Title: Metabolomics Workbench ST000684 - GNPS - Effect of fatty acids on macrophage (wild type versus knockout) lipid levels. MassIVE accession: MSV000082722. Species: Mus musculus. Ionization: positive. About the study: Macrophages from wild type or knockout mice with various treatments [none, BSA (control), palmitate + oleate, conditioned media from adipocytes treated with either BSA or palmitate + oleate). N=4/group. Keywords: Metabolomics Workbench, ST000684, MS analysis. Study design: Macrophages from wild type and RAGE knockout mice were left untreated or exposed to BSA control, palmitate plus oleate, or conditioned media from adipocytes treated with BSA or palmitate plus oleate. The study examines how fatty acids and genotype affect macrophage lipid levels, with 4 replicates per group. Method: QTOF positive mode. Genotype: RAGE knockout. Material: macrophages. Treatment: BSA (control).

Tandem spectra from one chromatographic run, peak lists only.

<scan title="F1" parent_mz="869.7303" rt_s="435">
<mass>184.073 684.599 811.669 869.718</mass>
<h>145 86 1000 186</h>
</scan>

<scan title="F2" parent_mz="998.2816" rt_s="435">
<mass>267.001 281.050 341.022 355.070 371.100 429.090 445.120 503.108 519.134 579.537 720.550 810.596 921.594 940.674 963.238 963.282 981.614 998.290</mass>
<h>16 51 56 164 167 127 109 88 16 46 59 19 25 277 58 44 19 1000</h>
</scan>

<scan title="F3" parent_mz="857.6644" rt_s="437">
<mass>184.072 716.622 799.660</mass>
<h>124 138 1000</h>
</scan>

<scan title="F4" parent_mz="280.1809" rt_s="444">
<mass>121.029 122.033 149.023 150.026 205.085 206.089</mass>
<h>46 40 1000 980 66 170</h>
</scan>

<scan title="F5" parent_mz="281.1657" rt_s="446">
<mass>121.028 149.022 150.026 151.027 206.089 207.091 281.162</mass>
<h>52 564 799 1000 79 171 167</h>
</scan>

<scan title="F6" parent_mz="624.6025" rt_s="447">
<mass>59.063 264.267 301.139 327.252 509.454 509.486 548.527 571.553 575.561 589.479 589.535 589.576 606.565 606.600 607.532 607.564 607.598 624.600</mass>
<h>102 26 15 7 15 21 22 10 46 13 10 29 10 20 31 29 10 1000</h>
</scan>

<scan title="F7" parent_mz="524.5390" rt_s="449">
<mass>256.263 268.300 269.984 286.313 286.333 315.279 506.513 506.534 507.415 507.509 507.548 524.538</mass>
<h>122 304 13 52 14 15 121 174 31 185 19 1000</h>
</scan>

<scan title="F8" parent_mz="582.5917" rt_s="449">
<mass>59.061 88.110 254.289 301.129 301.142 302.139 303.143 304.153 309.268 515.461 529.472 533.518 547.528 564.572 565.477 565.513 565.579 582.595</mass>
<h>271 226 377 232 417 315 339 233 258 364 246 802 1000 444 254 730 413 879</h>
</scan>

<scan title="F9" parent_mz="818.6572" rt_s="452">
<mass>184.072 185.076 186.081 387.290 415.319 633.579 677.563 677.608 759.556 760.589 775.521 790.636 802.564 818.660</mass>
<h>139 12 9 12 10 190 19 12 12 205 24 9 22 1000</h>
</scan>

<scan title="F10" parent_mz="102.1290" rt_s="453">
<mass>60.047 60.083 102.128</mass>
<h>970 301 1000</h>
</scan>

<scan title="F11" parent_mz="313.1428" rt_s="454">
<mass>65.040 91.054 121.028 149.022 205.086 239.068 313.146</mass>
<h>57 791 103 1000 349 114 518</h>
</scan>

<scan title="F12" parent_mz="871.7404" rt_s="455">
<mass>184.072 813.685 871.739</mass>
<h>146 1000 174</h>
</scan>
